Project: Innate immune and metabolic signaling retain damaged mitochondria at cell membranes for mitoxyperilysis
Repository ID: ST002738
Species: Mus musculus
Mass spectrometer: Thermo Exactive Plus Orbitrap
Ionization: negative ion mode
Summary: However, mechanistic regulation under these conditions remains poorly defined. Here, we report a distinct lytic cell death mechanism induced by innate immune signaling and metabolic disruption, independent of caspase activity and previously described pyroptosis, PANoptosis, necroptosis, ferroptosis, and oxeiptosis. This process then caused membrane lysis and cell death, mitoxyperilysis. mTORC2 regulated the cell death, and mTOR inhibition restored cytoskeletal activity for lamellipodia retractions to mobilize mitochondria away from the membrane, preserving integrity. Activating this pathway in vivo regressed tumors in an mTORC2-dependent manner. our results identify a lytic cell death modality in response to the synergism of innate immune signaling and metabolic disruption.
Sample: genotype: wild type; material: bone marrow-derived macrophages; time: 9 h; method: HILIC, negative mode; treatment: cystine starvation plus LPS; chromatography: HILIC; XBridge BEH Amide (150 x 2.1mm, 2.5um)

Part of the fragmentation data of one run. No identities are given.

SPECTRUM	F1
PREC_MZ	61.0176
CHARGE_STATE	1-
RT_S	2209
- 61.0175 [100%]
- 60.9881 [7%]
- 60.9925 [4%]

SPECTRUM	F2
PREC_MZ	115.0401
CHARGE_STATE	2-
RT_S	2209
- 71.0498 [100%]
- 115.0400 [54%]
- 71.0134 [18%]
- 59.0133 [17%]
- 97.0294 [10%]

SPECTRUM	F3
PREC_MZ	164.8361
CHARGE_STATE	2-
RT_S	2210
- 164.8362 [100%]
- 95.0595 [1%]
- 128.6132 [1%]
- 121.0294 [1%]
- 99.6173 [1%]
- 177.6041 [1%]
- 116.8482 [1%]
- 117.4868 [1%]
- 58.7887 [1%]
- 77.1880 [1%]
- 104.7600 [1%]
- 66.1121 [1%]
- 79.4863 [1%]
- 71.2096 [1%]
- 84.0465 [1%]
- 55.4568 [1%]
- 53.0937 [1%]
- 72.5449 [1%]

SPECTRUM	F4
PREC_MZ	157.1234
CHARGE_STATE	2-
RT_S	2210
- 157.1234 [100%]
- 139.0764 [9%]
- 75.0083 [8%]
- 113.0972 [7%]
- 97.0658 [7%]
- 113.0607 [3%]
- 59.0132 [3%]
- 114.9888 [3%]
- 112.1935 [2%]
- 144.2035 [2%]
- 109.9239 [2%]
- 144.3146 [2%]
- 94.6088 [2%]
- 132.8550 [2%]
- 165.1524 [2%]
- 142.2100 [2%]
- 112.1985 [2%]
- 133.0673 [2%]
- 142.7989 [2%]
- 104.6106 [2%]
- 84.8918 [2%]
- 89.8612 [2%]
- 126.2284 [1%]
- 142.9585 [1%]
- 136.4529 [1%]
- 133.9115 [1%]
- 125.3791 [1%]
- 111.8579 [1%]
- 93.2624 [1%]
- 71.6786 [1%]
- 84.7427 [1%]
- 73.4752 [1%]
- 60.0274 [1%]

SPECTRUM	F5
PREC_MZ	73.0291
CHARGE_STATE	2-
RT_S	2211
- 73.0291 [100%]
- 63.8258 [1%]
- 69.6743 [1%]
- 62.7198 [1%]

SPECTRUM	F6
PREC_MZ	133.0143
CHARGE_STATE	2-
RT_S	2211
- 115.0037 [100%]
- 133.0143 [50%]
- 71.0134 [45%]
- 72.9927 [11%]
- 89.0242 [8%]
- 75.0084 [3%]

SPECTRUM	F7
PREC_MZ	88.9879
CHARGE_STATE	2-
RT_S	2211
- 59.0133 [100%]
- 60.9926 [43%]
- 88.9878 [35%]
- 97.5812 [6%]
- 96.6578 [5%]
- 60.5828 [5%]
- 77.9322 [5%]
- 107.3547 [5%]
- 85.0913 [4%]
- 78.5172 [4%]
- 55.1669 [4%]
- 68.6680 [4%]

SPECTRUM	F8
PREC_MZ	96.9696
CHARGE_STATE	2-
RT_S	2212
- 78.9587 [100%]
- 96.9696 [21%]

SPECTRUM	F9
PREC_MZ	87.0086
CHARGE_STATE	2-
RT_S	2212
- 87.0085 [100%]
- 76.7828 [16%]
- 61.5086 [14%]
- 62.2976 [13%]
- 78.1665 [13%]
- 73.0065 [13%]
- 51.5776 [13%]
- 62.8944 [12%]
- 61.7909 [11%]

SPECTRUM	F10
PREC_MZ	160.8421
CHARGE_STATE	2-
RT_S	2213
- 160.8422 [100%]
- 125.8998 [1%]

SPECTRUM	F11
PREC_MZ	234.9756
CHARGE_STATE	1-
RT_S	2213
- 59.0133 [100%]
- 131.9727 [9%]
- 175.9626 [7%]

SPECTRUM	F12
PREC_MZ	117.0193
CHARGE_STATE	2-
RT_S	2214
- 73.0291 [100%]
- 117.0194 [26%]
- 99.0087 [10%]
- 59.0133 [3%]

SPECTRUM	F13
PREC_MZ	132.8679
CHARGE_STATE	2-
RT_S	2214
- 132.8679 [100%]
- 115.0037 [62%]
- 71.0134 [28%]
- 72.9927 [7%]
- 89.0243 [5%]

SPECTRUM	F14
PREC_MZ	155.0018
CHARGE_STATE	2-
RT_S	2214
- 172.9582 [100%]
- 159.4526 [32%]
- 72.9928 [30%]
- 93.9847 [28%]
- 113.3432 [28%]
- 171.9610 [27%]
- 112.9916 [27%]
- 103.9660 [26%]
- 91.6328 [26%]
- 166.7571 [25%]
- 168.7829 [25%]
- 67.4199 [25%]
- 110.4340 [25%]
- 138.4403 [25%]
- 99.8608 [24%]
- 100.0187 [24%]
- 152.6544 [24%]
- 79.0725 [22%]
- 63.1250 [21%]
- 51.4839 [21%]
- 61.4073 [19%]
- 56.4039 [19%]
- 54.0968 [18%]

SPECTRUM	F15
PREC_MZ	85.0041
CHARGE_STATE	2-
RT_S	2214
- 85.0041 [100%]
- 57.9928 [9%]
- 64.4779 [2%]
- 77.2197 [2%]
- 59.0630 [2%]
- 52.4967 [2%]
- 63.8175 [2%]
- 63.7159 [2%]
- 74.5001 [1%]
- 64.3013 [1%]
- 64.9348 [1%]
- 69.1201 [1%]

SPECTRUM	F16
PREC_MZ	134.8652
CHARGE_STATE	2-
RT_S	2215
- 134.8654 [100%]
- 76.9696 [1%]
- 92.1835 [1%]
- 144.8084 [1%]
- 149.2563 [1%]
- 95.8918 [1%]
- 64.7956 [1%]
- 67.6771 [1%]
- 58.7247 [1%]
- 65.2028 [1%]

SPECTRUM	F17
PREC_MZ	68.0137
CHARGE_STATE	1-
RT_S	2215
- 68.0137 [100%]
- 50.0029 [53%]
- 65.9980 [2%]

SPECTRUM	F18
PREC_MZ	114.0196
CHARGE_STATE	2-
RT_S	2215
- 96.0090 [100%]
- 114.0197 [58%]
- 72.9926 [35%]
- 72.0086 [32%]
- 133.3103 [8%]
- 52.0186 [8%]
- 73.3062 [7%]
- 86.0988 [6%]
- 109.7622 [6%]
- 59.9265 [6%]
- 77.7701 [6%]
- 71.5933 [6%]
- 86.6642 [6%]
- 83.8463 [6%]
- 65.2694 [6%]
- 90.8641 [6%]
- 64.9997 [5%]
- 66.0540 [5%]
- 61.9459 [5%]
- 64.8599 [5%]
- 62.7888 [5%]

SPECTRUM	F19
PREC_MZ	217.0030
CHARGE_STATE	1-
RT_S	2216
- 59.0133 [100%]
- 174.9926 [43%]
- 217.0031 [9%]

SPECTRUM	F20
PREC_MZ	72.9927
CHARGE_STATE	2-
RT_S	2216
- 72.9927 [100%]
- 60.9825 [1%]
- 83.8897 [1%]
- 81.6006 [1%]
- 61.9903 [1%]
- 65.4588 [1%]
- 81.1519 [1%]
- 53.5288 [1%]
- 65.5742 [1%]
- 58.1312 [1%]

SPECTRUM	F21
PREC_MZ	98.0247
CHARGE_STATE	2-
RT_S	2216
- 98.0247 [100%]
- 109.2631 [1%]
- 116.1853 [1%]
- 65.1386 [1%]
- 57.3598 [1%]
- 55.2267 [1%]
- 111.9707 [1%]
- 107.9426 [1%]
- 53.0947 [1%]
- 70.3999 [1%]
- 50.1134 [1%]

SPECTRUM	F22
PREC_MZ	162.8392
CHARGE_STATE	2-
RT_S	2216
- 162.8392 [100%]
- 119.0502 [2%]

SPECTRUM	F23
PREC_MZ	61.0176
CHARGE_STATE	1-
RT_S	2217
- 61.0175 [100%]
- 60.9881 [6%]
- 60.9926 [4%]

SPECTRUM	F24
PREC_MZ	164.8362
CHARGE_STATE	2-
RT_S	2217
- 164.8361 [100%]
- 91.6332 [2%]
- 121.0294 [2%]
- 103.6006 [1%]
- 135.4592 [1%]
- 152.8970 [1%]
- 111.0185 [1%]
- 89.3592 [1%]
- 64.8734 [1%]
- 104.0819 [1%]
- 57.3581 [1%]
- 90.6054 [1%]
- 73.4669 [1%]
- 59.2568 [1%]
- 69.7391 [1%]
- 73.7402 [1%]
- 52.3955 [1%]

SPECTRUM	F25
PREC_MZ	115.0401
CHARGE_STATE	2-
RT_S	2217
- 71.0498 [100%]
- 115.0401 [57%]
- 71.0135 [20%]
- 97.0295 [19%]
- 59.0132 [16%]
- 73.0404 [5%]
- 75.0084 [4%]

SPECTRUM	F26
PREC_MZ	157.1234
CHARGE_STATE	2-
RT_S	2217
- 157.1234 [100%]
- 139.0765 [10%]
- 113.0972 [10%]
- 97.0658 [8%]
- 75.0084 [4%]
- 114.9888 [4%]
- 59.0132 [4%]
- 112.9227 [3%]
- 176.6190 [2%]
- 153.9758 [2%]
- 131.4496 [2%]
- 83.2329 [2%]
- 58.2465 [2%]
- 51.2750 [2%]
- 56.5176 [2%]
- 90.9816 [2%]
- 63.0817 [2%]
- 64.9275 [1%]

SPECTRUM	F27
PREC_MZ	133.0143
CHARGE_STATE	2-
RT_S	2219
- 115.0037 [100%]
- 71.0134 [49%]
- 133.0143 [47%]
- 72.9927 [13%]
- 89.0243 [11%]
- 75.0083 [4%]
- 59.0133 [3%]

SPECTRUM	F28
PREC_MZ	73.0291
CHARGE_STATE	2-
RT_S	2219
- 73.0291 [100%]
- 64.3644 [1%]
- 65.1039 [1%]
- 76.9368 [1%]
- 52.9810 [1%]
- 56.5174 [1%]

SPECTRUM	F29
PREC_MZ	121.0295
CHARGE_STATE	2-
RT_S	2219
- 121.0295 [100%]
- 93.0345 [4%]
- 79.7710 [1%]
- 72.5752 [1%]
- 106.9638 [1%]
- 98.0990 [1%]
- 86.7002 [1%]
- 61.5649 [1%]
- 52.4080 [1%]
- 81.4208 [1%]
- 57.1686 [1%]
- 71.7031 [1%]

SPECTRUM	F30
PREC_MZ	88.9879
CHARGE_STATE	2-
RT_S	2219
- 59.0133 [100%]
- 60.9926 [69%]
- 88.9878 [50%]
- 91.6326 [8%]
- 104.9718 [7%]
- 66.1098 [7%]
- 66.9349 [6%]
- 56.2808 [6%]
